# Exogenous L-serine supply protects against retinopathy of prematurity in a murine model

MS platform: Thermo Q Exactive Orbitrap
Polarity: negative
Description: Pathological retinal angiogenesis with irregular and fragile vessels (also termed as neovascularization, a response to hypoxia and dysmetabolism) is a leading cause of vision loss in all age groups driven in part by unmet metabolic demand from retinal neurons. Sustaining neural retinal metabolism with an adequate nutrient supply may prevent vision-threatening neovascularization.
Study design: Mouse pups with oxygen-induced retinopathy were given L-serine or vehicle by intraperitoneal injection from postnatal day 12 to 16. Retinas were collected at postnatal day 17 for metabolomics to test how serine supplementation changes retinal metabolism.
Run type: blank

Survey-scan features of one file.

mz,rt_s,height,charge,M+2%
126.030,909,1.0e4,-,-
152.045,909,9.5e3,-,-
113.034,909,6.5e3,-,-
84.459,911,6.6e3,-,-
94.963,912,4.3e4,-,-
99.925,912,2.9e4,-,-
172.916,912,2.6e4,-,-
236.952,912,1.5e4,-,-
176.894,912,8.1e3,-,-
150.946,912,6.5e3,-,-
192.910,914,3.1e4,-,-
118.926,914,1.9e4,-,-
273.882,914,1.1e4,-,-
350.860,914,9.1e3,-,-
121.020,914,7.5e3,-,-
209.008,915,3.9e4,1,-
165.018,915,3.7e4,1,-
161.046,916,1.1e4,-,-
136.014,916,6.6e3,-,-
94.962,918,4.0e4,-,-
106.020,918,1.0e4,-,-
117.019,918,6.9e3,-,-
259.889,919,1.2e4,-,-
172.916,921,2.4e4,-,-
196.975,921,1.2e4,-,-
94.996,923,4.3e4,-,-
76.957,923,1.0e4,-,-
205.831,925,1.4e4,-,-
283.030,925,6.7e3,-,-
212.093,929,8.2e3,-,-
172.999,930,2.2e4,-,-
95.984,932,6.4e3,-,-
147.029,934,1.3e4,-,-
94.962,937,4.3e4,-,-
316.927,937,6.5e3,-,-
136.935,938,1.5e4,-,-
147.028,940,1.5e4,-,-
173.008,943,1.1e4,-,-
149.045,943,1.0e4,-,-
401.981,943,9.1e3,-,-
106.020,943,8.7e3,-,-
351.867,943,6.4e3,-,-
216.050,944,4.2e4,-,-
364.025,944,3.1e4,-,-
284.040,944,3.0e4,-,-
128.034,944,2.7e4,-,-
159.526,944,2.3e4,-,-
196.060,944,1.6e4,-,-
379.999,944,1.6e4,-,-
304.055,944,1.4e4,-,-
356.048,944,1.3e4,-,-
386.007,944,1.3e4,-,-
380.028,944,9.4e3,-,-
462.002,944,8.8e3,-,-
183.010,944,6.9e3,-,-
358.017,945,4.0e4,-,-
78.364,945,7.9e3,-,-
483.984,945,7.8e3,-,-
88.466,945,6.7e3,-,-
119.039,947,1.6e4,-,-
76.981,947,1.3e4,-,-
150.937,950,1.2e4,-,-
216.921,950,1.0e4,-,-
161.045,950,7.2e3,-,-
274.880,951,9.0e3,-,-
176.928,953,1.5e4,-,-
172.062,954,1.4e4,-,-
149.046,954,1.3e4,-,-
161.046,954,1.0e4,-,-
174.066,954,7.7e3,-,-
172.998,955,2.7e4,-,-
122.966,955,1.4e4,-,-
106.020,955,6.9e3,-,-
154.912,957,1.3e4,-,-
76.957,957,1.1e4,-,-
121.020,957,6.9e3,-,-
257.960,958,8.2e3,-,-
332.883,958,8.1e3,-,-
316.927,958,6.6e3,-,-
120.019,961,3.3e4,1,-
196.935,961,8.0e3,-,-
84.458,961,7.1e3,-,-
210.930,962,1.1e4,-,-
214.913,962,7.0e3,-,-
178.982,964,4.0e4,-,-
313.930,964,1.5e4,-,-
78.364,964,7.3e3,-,-
198.990,965,2.3e4,-,-
168.979,965,1.5e4,-,-
234.928,965,8.2e3,-,-
188.938,966,1.9e4,-,-
312.898,968,1.4e4,-,-
160.948,969,6.7e3,-,-
176.928,970,1.8e4,-,-
197.996,972,1.0e4,-,-
238.900,973,8.5e3,-,-
172.916,974,3.1e4,-,-
210.913,974,2.8e4,-,-
370.868,974,2.6e4,-,-
147.028,974,1.3e4,-,-
300.903,974,6.4e3,-,-
162.959,976,2.3e4,-,-
118.992,976,1.6e4,-,-
195.938,976,1.1e4,-,-
236.920,976,7.1e3,-,-
293.890,977,2.9e4,-,-
235.952,977,1.9e4,-,-
154.982,977,1.5e4,-,-
156.954,979,2.3e4,-,-
147.028,980,9.8e3,-,-
256.960,981,4.4e4,-,-
174.961,981,3.3e4,-,-
228.931,981,1.6e4,-,-
154.911,981,1.5e4,-,-
76.957,981,1.3e4,-,-
244.905,981,1.1e4,-,-
192.902,981,1.0e4,-,-
316.877,981,9.0e3,-,-
144.974,981,6.3e3,-,-
136.935,983,1.9e4,-,-
304.927,984,1.9e4,-,-
222.914,984,1.1e4,-,-
216.921,984,1.0e4,-,-
166.956,984,6.6e3,-,-
198.953,984,6.4e3,-,-
120.019,986,3.5e4,-,-
204.912,986,2.4e4,-,-
244.960,986,2.4e4,-,-
254.906,987,1.2e4,-,-
226.949,987,1.0e4,-,-
178.933,987,9.9e3,-,-
178.962,987,7.1e3,-,-
221.030,988,4.3e4,-,-
176.928,988,2.0e4,-,-
294.887,988,1.9e4,-,-
270.880,988,9.4e3,-,-
256.902,988,7.0e3,-,-
197.993,990,3.1e4,-,-
311.901,990,2.0e4,-,-
334.937,990,2.0e4,-,-
138.940,990,7.8e3,-,-
234.920,992,4.2e4,-,-
250.905,992,1.2e4,-,-
220.886,992,9.8e3,-,-
167.982,994,2.2e4,-,-
136.935,994,1.6e4,-,-
184.993,994,1.4e4,-,-
218.975,994,1.3e4,-,-
228.914,994,1.1e4,-,-
172.997,995,2.8e4,-,-
234.931,995,2.4e4,-,-
154.981,995,1.6e4,-,-
172.928,995,1.1e4,-,-
175.953,995,9.3e3,-,-
371.867,995,6.8e3,-,-
283.030,997,7.7e3,-,-
208.933,998,2.2e4,-,-
207.829,998,6.7e3,-,-
474.841,999,1.1e4,-,-
414.875,999,9.7e3,-,-
396.864,999,9.2e3,-,-
338.894,999,8.3e3,-,-
351.867,999,7.8e3,-,-
187.865,999,6.6e3,-,-
111.007,1001,3.9e4,-,-
485.133,1001,3.8e4,-,-
253.923,1001,3.7e4,-,-
348.911,1001,2.7e4,-,-
294.879,1001,2.4e4,-,-
198.982,1001,2.0e4,-,-
176.934,1001,1.6e4,-,-
314.887,1001,1.4e4,-,-
246.949,1001,1.3e4,-,-
296.869,1001,9.4e3,-,-
300.967,1001,6.9e3,-,-
149.008,1002,7.6e3,-,-
257.864,1003,3.6e4,-,-
268.855,1003,3.5e4,-,-
327.179,1003,2.8e4,-,-
279.851,1003,2.1e4,-,-
394.817,1003,1.6e4,-,-
146.920,1003,1.2e4,-,-
156.926,1003,8.4e3,-,-
118.917,1003,8.1e3,-,-
322.847,1003,7.6e3,-,-
254.881,1003,7.4e3,-,-
366.833,1003,7.0e3,-,-
115.547,1003,6.3e3,-,-
196.894,1005,2.4e4,-,-
148.924,1005,2.0e4,-,-
214.832,1005,1.7e4,-,-
280.847,1005,1.7e4,-,-
538.728,1005,1.6e4,-,-
84.458,1005,1.5e4,-,-
278.845,1005,1.3e4,-,-
309.152,1005,1.2e4,-,-
224.877,1005,1.1e4,-,-
454.812,1005,1.0e4,-,-
88.466,1005,1.0e4,-,-
100.655,1005,9.7e3,-,-
